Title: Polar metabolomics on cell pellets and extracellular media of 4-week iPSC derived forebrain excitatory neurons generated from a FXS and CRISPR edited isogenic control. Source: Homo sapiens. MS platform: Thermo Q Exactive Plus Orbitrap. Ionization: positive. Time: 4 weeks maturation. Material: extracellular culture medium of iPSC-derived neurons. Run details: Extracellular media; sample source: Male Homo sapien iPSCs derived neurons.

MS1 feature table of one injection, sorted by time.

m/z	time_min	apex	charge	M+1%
251.201	13.18	3.7e4	-	-
286.310	13.18	3.5e4	-	-
188.107	13.18	3.1e4	-	-
112.059	13.18	2.9e4	-	-
70.066	13.20	4.5e5	-	-
223.154	13.20	3.7e4	-	-
284.961	13.20	2.9e4	-	-
175.112	13.23	2.4e5	-	-
200.128	13.23	3.6e4	-	-
140.021	13.23	3.0e4	-	-
165.068	13.25	1.3e5	-	-
186.124	13.25	4.0e4	-	-
199.015	13.25	2.6e4	-	-
206.190	13.27	3.4e4	-	-
141.091	13.27	3.3e4	-	-
242.907	13.30	5.1e4	-	-
171.138	13.30	3.4e4	-	-
365.207	13.30	2.7e4	-	-
121.076	13.32	3.2e4	-	-
159.077	13.35	3.0e4	-	-
242.999	13.35	2.8e4	-	-
235.080	13.35	2.6e4	-	-
97.065	13.37	3.8e4	-	-
122.970	13.37	3.7e4	-	-
196.126	13.37	3.0e4	-	-
274.994	13.39	2.7e4	-	-
180.904	13.42	5.1e4	-	-
181.031	13.44	7.9e4	-	-
164.921	13.44	4.8e4	-	-
217.950	13.44	4.3e4	-	-
96.056	13.44	3.2e4	-	-
453.343	13.47	3.6e4	-	-
130.050	13.49	3.3e4	-	-
158.986	13.49	3.0e4	-	-
123.117	13.49	2.8e4	-	-
185.117	13.49	2.5e4	-	-
112.062	13.52	2.6e4	-	-
201.973	13.54	6.9e4	-	-
186.149	13.54	3.8e4	-	-
219.983	13.54	3.3e4	-	-
171.077	13.54	2.7e4	-	-
167.154	13.54	2.4e4	-	-
218.984	13.57	4.5e4	-	-
373.322	13.57	4.1e4	-	-
438.841	13.57	3.9e4	-	-
383.217	13.57	3.4e4	-	-
197.009	13.59	7.8e4	-	-
179.118	13.59	2.7e4	-	-
290.269	13.61	4.1e4	-	-
286.958	13.61	3.7e4	-	-
183.113	13.61	3.5e4	-	-
284.927	13.61	2.8e4	-	-
239.932	13.64	3.5e4	-	-
234.149	13.64	3.3e4	-	-
122.060	13.64	2.9e4	-	-
365.207	13.66	2.9e4	-	-
197.154	13.66	2.8e4	-	-
260.912	13.66	2.8e4	-	-
191.093	13.66	2.7e4	-	-
388.181	13.69	3.3e4	-	-
221.023	13.69	3.2e4	-	-
185.184	13.69	3.0e4	-	-
119.040	13.69	2.7e4	-	-
212.085	13.71	3.2e4	-	-
274.057	13.71	3.0e4	-	-
212.106	13.71	2.3e4	-	-
212.212	13.74	3.9e4	-	-
146.926	13.74	3.5e4	-	-
237.196	13.74	3.2e4	-	-
71.069	13.76	3.7e4	-	-
244.903	13.76	3.4e4	-	-
226.180	13.76	2.9e4	-	-
171.138	13.76	2.7e4	-	-
222.921	13.78	6.8e4	-	-
192.138	13.78	3.8e4	-	-
75.064	13.78	3.4e4	-	-
170.081	13.78	3.1e4	-	-
84.064	13.78	3.0e4	-	-
225.196	13.78	2.7e4	-	-
121.973	13.81	4.0e4	-	-
198.128	13.81	3.6e4	-	-
121.084	13.81	3.3e4	-	-
193.108	13.81	3.2e4	-	-
195.088	13.81	3.2e4	-	-
392.287	13.81	3.0e4	-	-
183.102	13.81	2.5e4	-	-
192.175	13.81	2.5e4	-	-
163.087	13.81	2.4e4	-	-
184.920	13.83	3.5e4	-	-
199.015	13.83	3.3e4	-	-
112.062	13.83	2.9e4	-	-
159.157	13.83	2.4e4	-	-
238.180	13.86	3.5e4	-	-
139.075	13.86	3.3e4	-	-
383.218	13.86	3.3e4	-	-
117.139	13.86	3.3e4	-	-
198.124	13.88	3.9e4	-	-
173.092	13.88	3.1e4	-	-
120.102	13.88	2.7e4	-	-
119.040	13.91	4.1e4	-	-
88.096	13.91	4.0e4	-	-
150.103	13.91	3.5e4	-	-
204.923	13.91	3.1e4	-	-
219.983	13.93	3.7e4	-	-
149.096	13.93	3.6e4	-	-
309.227	13.93	3.6e4	-	-
194.154	13.95	2.8e4	-	-
220.920	13.95	2.8e4	-	-
174.149	13.98	3.6e4	-	-
216.123	13.98	3.5e4	-	-
258.243	13.98	2.9e4	-	-
125.096	13.98	2.5e4	-	-
137.984	14.00	1.4e5	-	-
214.099	14.00	3.9e4	-	-
159.077	14.00	3.6e4	-	-
170.093	14.00	3.3e4	-	-
85.040	14.00	2.9e4	-	-
185.117	14.00	2.8e4	-	-
119.061	14.00	2.7e4	-	-
178.059	14.03	4.5e4	-	-
200.165	14.03	4.0e4	-	-
136.112	14.03	3.4e4	-	-
137.065	14.05	3.6e4	-	-
175.131	14.05	2.5e4	-	-
160.902	14.08	4.4e4	-	-
230.175	14.08	3.3e4	-	-
198.149	14.08	2.9e4	-	-
220.206	14.08	2.5e4	-	-
209.165	14.10	3.0e4	-	-
196.126	14.10	2.8e4	-	-
191.093	14.10	2.4e4	-	-
275.091	14.12	4.4e4	-	-
290.884	14.12	3.3e4	-	-
126.103	14.12	2.8e4	-	-
150.078	14.12	2.5e4	-	-
221.023	14.15	4.1e4	-	-
75.064	14.15	3.8e4	-	-
115.076	14.15	3.8e4	-	-
123.117	14.15	3.1e4	-	-
126.078	14.15	3.0e4	-	-
183.102	14.15	2.6e4	-	-
121.973	14.17	3.3e4	-	-
192.175	14.17	2.9e4	-	-
206.191	14.20	3.7e4	-	-
212.212	14.20	3.2e4	-	-
121.084	14.20	2.8e4	-	-
129.957	14.20	2.7e4	-	-
136.112	14.22	3.4e4	-	-
392.288	14.22	3.2e4	-	-
177.113	14.22	3.1e4	-	-
185.129	14.22	3.0e4	-	-
242.999	14.22	2.9e4	-	-
260.912	14.25	3.6e4	-	-
134.073	14.25	3.1e4	-	-
183.113	14.27	3.3e4	-	-
163.087	14.27	2.8e4	-	-
178.059	14.29	3.5e4	-	-
121.101	14.29	2.9e4	-	-
101.035	14.29	2.8e4	-	-
214.217	14.29	2.4e4	-	-
378.901	14.32	3.2e4	-	-
245.101	14.32	2.9e4	-	-
258.243	14.32	2.6e4	-	-
242.908	14.34	3.1e4	-	-
230.175	14.34	2.8e4	-	-
197.154	14.34	2.4e4	-	-
187.945	14.37	3.9e4	-	-
195.088	14.37	3.5e4	-	-
130.050	14.37	3.4e4	-	-
158.986	14.37	2.8e4	-	-
226.905	14.39	4.6e4	-	-
89.055	14.39	3.6e4	-	-
175.090	14.42	4.6e4	-	-
181.122	14.42	3.9e4	-	-
185.165	14.42	3.5e4	-	-
235.181	14.42	3.4e4	-	-
225.196	14.42	3.3e4	-	-
74.095	14.44	4.7e4	-	-
178.086	14.44	3.6e4	-	-
200.201	14.44	3.5e4	-	-
88.096	14.44	3.2e4	-	-
161.092	14.44	2.4e4	-	-
96.958	14.46	5.2e4	-	-
112.040	14.46	3.9e4	-	-
149.096	14.46	3.6e4	-	-
275.091	14.46	2.9e4	-	-
176.092	14.46	2.9e4	-	-
227.164	14.46	2.8e4	-	-
209.190	14.46	2.8e4	-	-
137.096	14.46	2.6e4	-	-
126.103	14.49	3.2e4	-	-
75.058	14.49	2.9e4	-	-
180.138	14.51	3.5e4	-	-
196.126	14.51	3.4e4	-	-
84.064	14.51	3.2e4	-	-
120.102	14.51	2.5e4	-	-
133.076	14.54	4.2e4	-	-
142.098	14.54	2.9e4	-	-
201.124	14.54	2.5e4	-	-
121.973	14.56	3.2e4	-	-
